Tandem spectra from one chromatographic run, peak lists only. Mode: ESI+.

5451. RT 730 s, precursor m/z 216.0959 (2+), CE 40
	57.0702 85
	92.9040 15
	103.1794 10
	116.9721 10
	133.9302 13
	141.7876 11
	151.9404 100
	169.9518 14
	293.0688 15
	311.0803 46

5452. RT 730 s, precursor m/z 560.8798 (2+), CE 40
	89.0596 100
	92.0837 32
	101.0966 19
	368.4202 19
	639.3908 20
	777.0029 20
	799.4930 19
	843.5159 37
	887.5569 23
	945.5639 21

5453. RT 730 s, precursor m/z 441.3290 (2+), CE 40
	87.0441 16
	87.0806 6
	89.0595 100
	101.0595 6
	101.0964 23
	103.0756 39
	131.9530 5
	133.0860 9
	145.1226 6
	159.1378 10

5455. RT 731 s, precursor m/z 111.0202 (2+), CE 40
	87.0041 82
	88.0041 88
	88.5033 18
	89.0021 23
	97.0096 100
	98.0070 20
	98.5119 9
	113.9639 28
	115.9640 28
	133.9745 18

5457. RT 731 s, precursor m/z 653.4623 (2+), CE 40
	92.0756 47
	101.0595 21
	101.0965 68
	103.0753 23
	131.1068 18
	133.0859 100
	145.1221 57
	147.1019 25
	177.1125 25
	189.1489 20

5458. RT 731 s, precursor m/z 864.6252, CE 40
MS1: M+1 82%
	75.9334 34
	89.0599 77
	92.0768 100
	100.9881 38
	101.0961 54
	144.1838 33
	247.2315 37
	403.1690 38
	494.3090 42
	665.3611 42

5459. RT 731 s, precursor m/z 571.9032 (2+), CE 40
	79.9461 14
	87.0441 16
	89.0593 100
	104.0487 14
	133.0855 23
	183.8380 13
	184.0725 25
	311.8078 14
	467.1416 14
	470.6153 16

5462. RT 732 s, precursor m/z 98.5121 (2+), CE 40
	56.0497 13
	57.0451 100
	58.0291 16
	71.0492 10
	72.0445 20
	81.0701 11
	108.0878 9
	141.4226 10
	187.3112 10

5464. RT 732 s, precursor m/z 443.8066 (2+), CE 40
	101.0964 72
	196.8586 63
	326.0896 71
	329.5945 68
	357.9245 64
	583.2997 68
	609.3834 72
	653.4023 73
	755.4703 100
	758.1739 70

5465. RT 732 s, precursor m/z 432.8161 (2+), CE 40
	86.0963 19
	89.0596 100
	111.8486 18
	133.0855 16
	159.1376 27
	213.6284 16
	506.3552 17
	545.9668 18
	711.3385 18
	845.0244 19

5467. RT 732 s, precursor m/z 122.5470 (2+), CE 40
	56.9651 77
	58.5048 9
	67.5100 33
	70.0126 6
	76.5151 37
	79.0179 77
	88.0232 100
	90.5259 6
	97.0286 9
	99.5310 8

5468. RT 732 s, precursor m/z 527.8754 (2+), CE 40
	73.0286 9
	87.0441 8
	89.0596 100
	101.0599 7
	101.0962 11
	103.0753 12
	133.0856 22
	145.1219 9
	203.1636 8
	761.9104 7

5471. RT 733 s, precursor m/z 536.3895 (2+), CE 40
	87.0439 15
	87.0806 11
	89.0596 100
	101.0961 21
	103.0755 19
	133.0858 23
	145.1221 13
	147.1019 10
	159.1383 10
	191.1275 10

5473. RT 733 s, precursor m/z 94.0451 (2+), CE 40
	59.5213 18
	62.0239 5
	68.5266 16
	71.0291 100
	71.5296 15
	72.0280 7
	80.0344 54
	80.5352 7
	82.5371 16
	100.0244 4

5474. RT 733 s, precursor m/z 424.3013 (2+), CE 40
	59.0496 57
	72.3205 8
	86.0965 54
	89.0599 36
	124.9997 9
	163.0161 9
	343.1953 100
	361.2064 11
	506.3603 37
	614.3091 9

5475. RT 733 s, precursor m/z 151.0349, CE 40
	78.9992 2
	87.0040 5
	88.0043 88
	97.0095 100
	106.0146 15
	111.0201 10
	115.9642 24
	116.9721 9
	133.9747 17
	138.9799 6

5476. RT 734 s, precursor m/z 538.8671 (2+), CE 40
	89.0596 100
	101.0965 34
	512.3911 17
	672.2173 18
	755.4678 21
	799.5010 31
	843.5143 31
	901.5659 58
	945.5870 36
	946.5927 22

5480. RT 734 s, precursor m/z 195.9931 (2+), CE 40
	51.9402 33
	68.9429 35
	72.9370 91
	85.9456 32
	102.9479 69
	113.9635 34
	125.9638 81
	131.9741 61
	143.9746 33
	155.9744 100

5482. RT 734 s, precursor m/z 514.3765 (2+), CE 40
	73.0285 11
	87.0441 13
	87.0807 11
	89.0598 100
	101.0600 10
	101.0962 20
	103.0756 13
	133.0853 17
	145.1221 17
	159.1383 11

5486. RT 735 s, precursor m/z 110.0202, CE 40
	72.9370 4
	74.9978 2
	77.9986 2
	84.0030 3
	87.0040 100
	88.0041 14
	90.9473 3
	96.0092 23
	97.0095 29
	106.0145 2

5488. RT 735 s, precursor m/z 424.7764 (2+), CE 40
	59.0494 55
	86.0962 72
	124.9997 18
	163.0151 19
	343.1943 100
	344.1962 15
	506.3607 63
	636.5409 12
	763.6520 11
	845.9197 13

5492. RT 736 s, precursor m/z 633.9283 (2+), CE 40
	89.0596 100
	103.0760 23
	143.3630 17
	145.1228 22
	284.8152 20
	374.2982 17
	427.4666 19
	602.5498 18
	945.5992 20
	989.6223 26

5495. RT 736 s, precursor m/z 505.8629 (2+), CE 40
	73.0285 16
	87.0441 7
	87.0806 6
	89.0596 100
	101.0600 6
	101.0961 20
	103.0753 10
	133.0855 22
	145.1220 7
	159.1375 9

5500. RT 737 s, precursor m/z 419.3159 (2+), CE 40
	59.0495 100
	87.0440 5
	89.0595 38
	101.0961 10
	103.0752 11
	109.3528 4
	133.0861 4
	159.1368 5
	191.1286 5
	407.5791 5

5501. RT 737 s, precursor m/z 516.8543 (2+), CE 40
	89.0596 100
	101.0961 30
	186.4579 18
	196.7288 18
	291.0519 18
	623.7439 18
	653.4042 23
	711.4461 27
	755.4702 37
	901.5685 72

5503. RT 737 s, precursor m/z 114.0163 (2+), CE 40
	59.5213 12
	68.5265 7
	71.0291 100
	71.5298 6
	74.0601 6
	80.0344 54
	82.5371 20
	90.0005 6
	91.0006 7
	99.0061 7

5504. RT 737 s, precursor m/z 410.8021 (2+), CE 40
	59.0494 100
	89.0596 42
	92.0817 14
	100.8546 11
	101.0960 14
	146.7345 13
	268.7952 13
	328.8930 11
	443.3092 11
	460.3779 12

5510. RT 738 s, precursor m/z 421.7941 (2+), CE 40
	59.0495 100
	62.8144 14
	86.0966 14
	160.3153 14
	222.4973 13
	232.1703 13
	344.0894 16
	472.3403 14
	609.3842 14
	711.4451 21

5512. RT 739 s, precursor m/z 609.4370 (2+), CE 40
	87.0441 16
	89.0596 100
	101.0598 11
	101.0962 23
	103.0757 24
	133.0862 27
	145.1221 15
	147.1011 11
	159.1382 16
	203.1638 17

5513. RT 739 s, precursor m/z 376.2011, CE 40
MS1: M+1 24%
	143.1814 6
	274.1700 7
	315.1833 10
	344.1734 10
	376.2007 100

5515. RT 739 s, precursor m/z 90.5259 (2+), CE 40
	56.9649 100
	63.7043 83
	64.8311 81
	82.7495 86
	127.1670 100
	154.9133 88
	167.6867 94

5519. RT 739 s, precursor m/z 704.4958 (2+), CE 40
	101.0592 14
	101.0961 20
	103.0752 14
	133.0857 100
	145.1220 30
	147.1017 17
	159.1384 19
	191.1274 20
	203.1651 19
	691.0182 17

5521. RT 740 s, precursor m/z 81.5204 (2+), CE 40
	54.0342 100
	58.4531 17
	64.0413 16
	76.3225 17
	77.3048 16
	85.6052 18
	92.0821 23
	94.3951 15
	102.9848 15
	148.3202 16

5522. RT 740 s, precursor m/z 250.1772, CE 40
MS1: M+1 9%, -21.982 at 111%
	84.0352 17
	98.9845 27
	203.9359 19
	250.1780 100

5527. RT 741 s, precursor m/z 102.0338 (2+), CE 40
	56.9651 42
	58.5049 4
	59.0606 21
	60.0448 100
	61.0399 12
	61.0479 2
	67.5100 13
	76.5150 18
	79.0177 11
	88.0232 16

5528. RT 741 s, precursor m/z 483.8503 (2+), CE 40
	87.0436 8
	89.0595 100
	103.0753 13
	123.2365 7
	133.0855 8
	145.1217 8
	147.1009 10
	159.1384 8
	417.9046 7
	490.6801 6

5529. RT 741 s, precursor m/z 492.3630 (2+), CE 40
	73.0283 6
	87.0440 12
	89.0596 100
	101.0600 10
	101.0959 18
	103.0756 25
	133.0855 18
	145.1221 10
	147.1017 11
	159.1382 16

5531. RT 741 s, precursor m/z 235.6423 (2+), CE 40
	70.1507 100
	78.7375 73
	116.0188 84
	117.7271 86
	219.1906 80

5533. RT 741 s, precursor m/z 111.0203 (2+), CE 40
	87.0040 94
	88.0043 77
	89.0021 25
	96.0095 25
	97.0096 100
	98.0073 25
	113.9635 26
	115.9642 36
	116.9722 19
	131.9741 23

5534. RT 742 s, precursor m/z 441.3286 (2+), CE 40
	89.0595 100
	161.5818 43
	177.5620 47
	337.3979 52
	351.6519 52

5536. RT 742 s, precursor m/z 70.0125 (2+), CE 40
	66.8792 45
	92.0828 100

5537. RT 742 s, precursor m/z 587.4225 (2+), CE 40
	87.0440 13
	89.0596 100
	101.0961 22
	103.0756 20
	133.0856 22
	145.1221 10
	147.1019 10
	159.1379 19
	191.1273 7
	203.1637 8

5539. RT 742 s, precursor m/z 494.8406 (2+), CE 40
	89.0596 76
	101.0961 22
	133.0861 27
	210.9837 22
	711.4526 28
	723.9594 26
	755.4712 100
	813.5217 30
	857.5269 24
	942.4916 25

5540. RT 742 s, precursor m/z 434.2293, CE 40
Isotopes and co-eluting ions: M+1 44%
	59.0315 15
	75.0262 19
	77.0419 100
	79.0210 16
	91.0573 25
	93.0368 55
	124.9998 13
	324.7189 10
	403.7920 11
	411.2096 12

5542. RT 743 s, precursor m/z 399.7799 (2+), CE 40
	59.0494 100
	73.0831 61
	86.0963 73
	90.1780 63
	144.1658 66
	161.8858 71
	295.6437 63
	315.7064 69
	327.7333 66
	519.2248 77

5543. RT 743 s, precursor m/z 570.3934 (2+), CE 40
	86.9243 10
	87.0441 11
	89.0597 100
	101.0599 14
	101.0952 11
	103.0757 11
	133.0860 37
	167.6306 11
	422.6194 11
	802.7118 11

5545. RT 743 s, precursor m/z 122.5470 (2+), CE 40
	56.9651 77
	58.5048 9
	67.5100 35
	70.0126 6
	76.5152 37
	79.0179 76
	88.0231 100
	90.5259 7
	97.0286 10
	99.5310 10

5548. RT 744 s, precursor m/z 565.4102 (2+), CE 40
	87.0441 18
	89.0596 100
	101.0961 22
	103.0756 17
	133.0859 21
	145.1218 25
	159.1382 14
	189.1489 6
	191.1276 5
	203.1638 6

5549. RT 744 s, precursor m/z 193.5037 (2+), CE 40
	56.9652 13
	84.9378 13
	102.9483 47
	125.9642 27
	130.0097 47
	135.0441 100
	135.0665 12
	141.5176 16
	143.9748 42
	155.9743 74

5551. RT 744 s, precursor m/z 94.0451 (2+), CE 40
	59.5213 20
	62.0240 4
	68.5265 12
	71.0291 100
	71.5299 13
	72.0280 10
	80.0344 49
	80.5355 6
	82.5370 13
	100.0244 4

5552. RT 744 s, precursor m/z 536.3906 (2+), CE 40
	76.0563 9
	89.0596 100
	92.0828 32
	103.0752 19
	133.0862 14
	222.4761 9
	341.3728 11
	532.4736 10
	672.7866 13
	893.3709 11

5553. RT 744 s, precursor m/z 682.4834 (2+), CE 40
	101.0961 19
	103.0756 40
	133.0855 100
	134.3169 13
	145.1228 21
	147.1012 18
	159.1377 42
	351.4681 13
	507.4332 13
	1056.4308 13

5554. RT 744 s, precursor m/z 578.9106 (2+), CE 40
	87.0440 11
	89.0597 100
	92.0762 33
	103.0756 15
	133.0855 19
	147.1004 12
	159.1368 15
	194.7537 9
	236.4534 10
	440.4852 10

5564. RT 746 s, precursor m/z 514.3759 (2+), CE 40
	73.0286 11
	85.0646 10
	87.0440 13
	89.0596 100
	103.0752 20
	133.0854 12
	147.1017 10
	191.1297 9
	214.7591 9
	540.7719 10

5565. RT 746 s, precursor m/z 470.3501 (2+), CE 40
	87.0441 7
	87.0803 15
	89.0596 100
	92.0836 11
	101.0964 25
	103.0756 23
	133.0855 19
	147.1020 15
	159.1382 21
	203.1648 8

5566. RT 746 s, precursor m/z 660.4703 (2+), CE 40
	101.0595 35
	101.0962 89
	103.0755 96
	133.0855 100
	145.1228 75
	147.1012 47
	159.1375 44
	177.1119 41
	191.1282 38
	203.1640 77

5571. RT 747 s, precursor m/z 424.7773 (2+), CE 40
	59.0496 10
	71.0731 32
	86.0964 69
	124.9996 11
	163.0160 10
	184.0726 9
	343.1933 100
	344.1960 13
	506.3621 71
	665.9958 13

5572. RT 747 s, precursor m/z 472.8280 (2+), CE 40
	89.0599 100
	121.3610 42
	144.1796 45
	159.1384 50
	179.2514 40
	203.7485 41
	204.0001 42
	245.3859 44
	673.3077 48
	711.4512 48

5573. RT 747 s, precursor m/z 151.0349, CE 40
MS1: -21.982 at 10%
	78.9990 4
	87.0041 6
	88.0042 77
	97.0095 100
	106.0149 13
	111.0201 10
	115.9641 24
	116.9719 8
	133.9747 17
	138.9799 5

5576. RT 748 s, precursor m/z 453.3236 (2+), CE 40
	65.5261 23
	78.4448 23
	89.0596 100
	104.0785 25
	158.4126 21
	212.1619 27
	438.5860 28
	787.4937 31

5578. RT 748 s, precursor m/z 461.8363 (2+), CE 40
	73.0645 17
	74.3908 17
	74.9188 21
	89.0596 100
	99.3800 15
	103.0751 24
	124.1820 15
	133.0854 19
	159.1383 19
	241.6017 15

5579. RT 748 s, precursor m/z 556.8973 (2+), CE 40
	87.0440 11
	89.0596 100
	101.0599 12
	101.0962 15
	103.0755 32
	133.0856 36
	147.1019 13
	159.1374 15
	191.1283 13
	915.5445 10

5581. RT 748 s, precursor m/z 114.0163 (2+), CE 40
	59.5214 10
	68.5264 8
	71.0292 100
	80.0344 64
	82.5372 22
	90.0006 6
	91.0011 10
	91.5425 6
	99.0061 12
	100.0060 10

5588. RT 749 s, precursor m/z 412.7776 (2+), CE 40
	71.0728 15
	86.0963 74
	151.4355 14
	163.0159 17
	307.9098 17
	319.1955 30
	337.2037 100
	342.4641 15
	506.3600 47
	560.9027 16

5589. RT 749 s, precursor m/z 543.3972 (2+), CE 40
	87.0441 15
	87.0806 11
	89.0596 100
	101.0959 26
	103.0754 26
	133.0851 22
	145.1221 17
	147.1018 12
	159.1383 16
	191.1276 13

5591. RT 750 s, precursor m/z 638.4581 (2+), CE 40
	89.0595 100
	101.0961 18
	103.0755 16
	131.1061 7
	133.0855 24
	145.1221 15
	147.1020 8
	159.1375 14
	191.1273 6
	203.1647 12

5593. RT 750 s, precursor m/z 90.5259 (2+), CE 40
	57.9567 27
	69.5673 21
	72.0805 22
	73.4247 21
	92.0829 100

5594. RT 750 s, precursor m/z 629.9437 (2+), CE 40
	87.0444 15
	89.0596 100
	101.0957 10
	133.0860 19
	159.1376 12
	285.7344 10
	885.9453 11
	943.7543 10
	1106.6565 11
	1221.2106 10

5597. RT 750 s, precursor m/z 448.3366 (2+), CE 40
	83.0854 9
	87.0441 9
	89.0596 100
	101.0596 10
	101.0957 38
	103.0755 25
	133.0866 11
	147.1018 12
	159.1384 15
	203.1636 9

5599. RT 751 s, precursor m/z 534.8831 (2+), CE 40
	87.0440 11
	89.0595 100
	101.0965 13
	103.0755 16
	122.5528 9
	133.0861 10
	159.1376 14
	177.1127 9
	718.3896 9
	794.8511 9

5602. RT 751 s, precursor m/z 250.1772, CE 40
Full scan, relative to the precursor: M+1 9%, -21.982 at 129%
	93.5096 20
	101.7952 19
	155.5195 21
	156.6151 20
	250.1779 100

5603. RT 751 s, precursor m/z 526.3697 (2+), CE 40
	87.0441 21
	89.0597 100
	103.0751 51
	117.4216 14
	133.0861 20
	146.7751 14
	159.1384 17
	355.7036 13
	356.1100 13
	517.0731 16

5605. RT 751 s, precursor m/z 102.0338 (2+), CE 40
	56.9651 37
	59.0607 19
	60.0448 100
	61.0398 14
	61.0479 6
	67.5100 17
	76.5150 17
	79.0179 13
	88.0231 12

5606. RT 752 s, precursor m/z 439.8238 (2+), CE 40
	68.5177 15
	84.0682 20
	89.0596 100
	120.7885 15
	125.2959 16
	218.1755 16
	261.7776 18
	267.2682 16
	428.7889 17
	485.3329 15

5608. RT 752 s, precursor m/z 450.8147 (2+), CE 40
	89.0596 67
	160.9464 58
	296.8727 58
	316.4707 59
	337.9585 58
	376.2602 100
	444.1065 59
	726.4645 69
	769.4985 76
	770.5009 61

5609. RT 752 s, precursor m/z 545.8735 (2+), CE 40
	89.0596 100
	184.0733 35
	711.4391 29
	732.8698 27
	755.4631 41
	813.5048 31
	857.5429 42
	915.5833 32
	959.6101 35
	960.6011 27

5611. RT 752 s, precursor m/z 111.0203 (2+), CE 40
	87.0039 62
	88.0043 56
	89.0021 14
	96.0095 24
	97.0096 100
	98.0076 22
	106.0146 15
	113.9635 21
	115.9638 29
	133.9751 15

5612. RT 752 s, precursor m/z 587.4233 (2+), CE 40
	87.0445 11
	89.0596 100
	103.0756 12
	133.0861 39
	147.1018 10
	173.1538 12
	632.4418 10
	764.1317 11
	1057.2482 10
	1059.9355 10

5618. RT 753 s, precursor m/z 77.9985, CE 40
	50.2971 8
	52.0184 9
	53.1572 8
	60.0447 100
	65.3325 8
	72.5922 10

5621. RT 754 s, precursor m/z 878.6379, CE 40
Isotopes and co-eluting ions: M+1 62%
	89.0598 100
	103.0756 79
	226.0525 65
	230.9105 62
	248.0470 68
	828.2695 78

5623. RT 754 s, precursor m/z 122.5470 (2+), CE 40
	56.9651 77
	58.5048 8
	67.5100 34
	70.0126 7
	76.5153 38
	79.0179 78
	88.0232 100
	90.5259 7
	97.0286 10
	99.5310 8

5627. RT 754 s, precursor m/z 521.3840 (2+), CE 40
	87.0803 12
	89.0596 100
	101.0595 12
	101.0963 32
	103.0752 30
	133.0855 18
	145.1222 13
	147.1012 14
	159.1380 21
	184.0735 29

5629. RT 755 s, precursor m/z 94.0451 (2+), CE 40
	59.5214 17
	68.5265 12
	71.0291 100
	71.5297 13
	72.0279 5
	80.0344 53
	80.5351 9
	81.0334 5
	82.5371 18
	100.0242 4

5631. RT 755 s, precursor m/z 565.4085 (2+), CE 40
	87.0444 18
	89.0594 100
	101.0598 15
	103.0751 19
	133.0856 18
	147.1019 16
	159.1375 18
	180.9122 13
	485.5388 14
	522.6132 13

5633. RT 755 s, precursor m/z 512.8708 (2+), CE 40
	87.0442 13
	87.0803 14
	89.0596 100
	101.0961 37
	103.0756 47
	133.0861 18
	159.1384 22
	191.1283 13
	193.4555 13
	403.7952 11

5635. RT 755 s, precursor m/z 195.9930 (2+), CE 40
	51.9402 28
	68.9427 26
	72.9370 61
	84.9375 21
	102.9479 79
	113.9635 48
	125.9638 61
	131.9740 54
	149.9614 76
	155.9746 100

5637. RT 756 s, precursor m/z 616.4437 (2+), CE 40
	87.0443 9
	87.0807 5
	89.0596 100
	101.0599 7
	101.0961 23
	103.0755 23
	133.0860 25
	147.1020 15
	159.1383 19
	203.1639 7

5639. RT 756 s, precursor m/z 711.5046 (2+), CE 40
	103.0756 38
	104.6605 21
	133.0855 100
	159.1393 27
	369.0372 24
	373.8040 23
	404.2614 29
	410.5096 24
	855.7668 26
	894.1940 28

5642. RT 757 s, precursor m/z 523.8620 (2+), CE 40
	86.0963 41
	89.0596 100
	104.1072 31
	124.9997 34
	184.0732 81
	380.6230 19
	667.4153 24
	813.5118 23
	814.5148 21
	916.5921 19

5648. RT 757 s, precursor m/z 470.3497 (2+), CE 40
	89.0596 100
	101.8211 49
	103.0756 51
	163.4368 50
	266.1523 51
	319.4073 48
	580.8698 56
	610.1278 53
	746.1797 50
	874.9678 51

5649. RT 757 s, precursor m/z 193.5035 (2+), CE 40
	58.0654 26
	67.5972 11
	68.9865 13
	84.9378 45
	94.8398 13
	102.9486 66
	125.9647 60
	135.0441 93
	143.9748 64
	155.9742 100

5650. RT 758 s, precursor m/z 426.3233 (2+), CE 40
	81.5730 23
	86.0966 30
	89.0596 100
	98.8016 26
	101.0599 26
	103.0752 51
	124.9998 37
	159.1375 31
	343.1929 33
	367.6322 24

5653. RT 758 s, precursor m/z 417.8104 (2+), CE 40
	59.0494 100
	72.3651 10
	89.0596 12
	164.5038 11
	198.0479 10
	227.2191 11
	314.9228 10
	316.3115 10
	449.4954 12
	622.6522 12

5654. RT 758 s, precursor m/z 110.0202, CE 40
	65.9926 2
	72.9372 4
	74.9976 9
	84.0027 9
	87.0040 100
	88.0042 15
	96.0094 28
	97.0097 23
	98.0134 3
	106.0146 2

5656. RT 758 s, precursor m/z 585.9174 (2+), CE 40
	87.0441 12
	89.0596 100
	101.0958 9
	103.0753 14
	133.0855 32
	145.1219 9
	159.1376 9
	235.5330 10
	259.3303 9
	369.6597 9

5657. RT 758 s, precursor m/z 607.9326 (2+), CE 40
	87.0437 18
	89.0597 100
	102.3631 13
	103.0757 22
	133.0859 48
	159.1368 16
	191.1272 17
	635.8874 13
	953.9299 14
	963.3717 17

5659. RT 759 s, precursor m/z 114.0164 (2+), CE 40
	59.5214 11
	71.0291 100
	71.5297 6
	80.0345 57
	82.5372 16
	90.0005 7
	91.0008 9
	91.5426 6
	99.0061 12
	100.0058 7

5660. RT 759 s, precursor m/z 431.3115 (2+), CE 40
	71.8639 69
	73.1386 87
	74.6675 80
	76.2810 72
	97.0808 73
	100.6286 81
	261.6344 100
	387.5312 80

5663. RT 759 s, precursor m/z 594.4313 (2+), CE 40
	87.0441 16
	89.0596 100
	101.0599 12
	101.0964 24
	103.0754 32
	115.1115 14
	133.0860 28
	145.1220 6
	159.1380 28
	191.1275 7

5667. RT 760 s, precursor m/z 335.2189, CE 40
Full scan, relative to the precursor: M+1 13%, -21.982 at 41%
	66.0709 56
	153.0370 59
	335.2199 100

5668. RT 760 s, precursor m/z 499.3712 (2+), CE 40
	87.0440 14
	87.0803 8
	89.0595 100
	101.0596 9
	101.0961 31
	103.0757 36
	133.0856 21
	145.1222 20
	147.1013 9
	159.1384 25

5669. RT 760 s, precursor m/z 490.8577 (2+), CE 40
	87.0444 13
	87.0810 13
	89.0598 100
	101.0604 12
	101.0960 20
	103.0752 42
	147.1019 15
	169.6161 15
	377.8219 12
	500.5974 14

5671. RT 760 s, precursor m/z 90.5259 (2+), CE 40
	65.5100 91
	70.2530 90
	80.2502 93
	110.1292 91
	125.1468 97
	127.7044 87
	141.2865 94
	146.3230 100
	158.4588 89
	178.5104 92

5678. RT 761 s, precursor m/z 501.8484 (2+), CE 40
	89.0599 59
	103.0751 36
	361.2742 44
	667.4242 46
	725.4628 36
	769.4891 100
	770.4915 28
	827.5247 31
	850.2102 28
	871.5555 53

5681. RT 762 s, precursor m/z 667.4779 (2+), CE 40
	101.0600 27
	101.0961 32
	103.0753 36
	131.1069 22
	133.0856 100
	159.1382 27
	203.1639 21
	626.8271 24
	962.4922 21
	1318.1477 21

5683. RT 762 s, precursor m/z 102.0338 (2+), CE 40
	56.9652 27
	58.5046 3
	59.0606 18
	60.0447 100
	61.0398 13
	61.0479 5
	67.5101 13
	76.5152 12
	79.0179 8
	88.0233 10

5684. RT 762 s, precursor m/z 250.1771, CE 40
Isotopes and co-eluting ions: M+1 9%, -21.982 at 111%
	113.0327 23
	163.9530 28
	185.2268 25
	250.1779 100

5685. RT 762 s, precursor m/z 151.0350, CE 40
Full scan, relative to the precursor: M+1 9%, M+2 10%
	78.9990 4
	87.0040 5
	88.0041 74
	97.0096 100
	106.0147 14
	111.0202 7
	115.9638 23
	116.9721 9
	133.9745 16
	138.9798 6

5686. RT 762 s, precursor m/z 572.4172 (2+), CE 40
	87.0441 18
	87.0809 17
	89.0596 100
	101.0961 20
	103.0754 38
	133.0861 24
	145.1221 8
	147.1012 8
	159.1377 10
	203.1640 8

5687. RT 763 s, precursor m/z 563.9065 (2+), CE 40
	87.0440 9
	89.0597 100
	101.0966 9
	103.0752 17
	133.0855 17
	145.1227 9
	147.1018 11
	159.1384 27
	196.4265 8
	337.0593 9

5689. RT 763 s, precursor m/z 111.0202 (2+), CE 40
	87.0041 71
	88.0040 79
	96.0095 20
	97.0096 100
	98.0073 31
	106.0146 10
	113.9634 20
	115.9637 30
	131.9741 15
	133.9740 22

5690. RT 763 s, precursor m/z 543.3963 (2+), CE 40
	86.0966 44
	89.0596 26
	93.3363 4
	101.0594 5
	104.1068 5
	124.9997 27
	133.0860 7
	146.9854 4
	184.0735 100
	209.4082 5

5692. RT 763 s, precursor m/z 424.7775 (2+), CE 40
	71.0730 14
	86.0966 79
	124.9996 15
	184.0725 7
	343.1942 100
	344.1991 24
	361.2072 7
	447.2929 9
	506.3600 40
	507.3624 12

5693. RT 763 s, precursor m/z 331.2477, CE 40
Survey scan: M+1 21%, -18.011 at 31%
	57.0699 94
	238.0667 100
	261.1138 80
	287.1288 81

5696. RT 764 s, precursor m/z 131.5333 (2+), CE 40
	88.0042 66
	89.0020 17
	97.0095 100
	98.0071 26
	99.5120 23
	106.0146 13
	108.5174 10
	115.9638 22
	116.9719 8
	133.9744 15

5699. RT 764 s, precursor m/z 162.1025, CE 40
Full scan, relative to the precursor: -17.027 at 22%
	62.1770 21
	109.7339 23
	116.9664 35
	162.1021 100

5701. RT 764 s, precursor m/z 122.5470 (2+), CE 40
	56.9651 75
	58.5048 8
	67.5100 38
	70.0126 7
	76.5151 38
	79.0179 75
	88.0232 100
	90.5259 7
	97.0285 10
	99.5310 11

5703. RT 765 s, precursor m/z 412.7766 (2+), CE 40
	67.1811 14
	71.0730 18
	86.0966 80
	131.7197 17
	319.1956 31
	334.7291 17
	337.2036 100
	399.2213 16
	506.3569 29

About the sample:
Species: Canis lupus familiaris
Mass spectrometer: Thermo Q Exactive Orbitrap
Material: serum
Sample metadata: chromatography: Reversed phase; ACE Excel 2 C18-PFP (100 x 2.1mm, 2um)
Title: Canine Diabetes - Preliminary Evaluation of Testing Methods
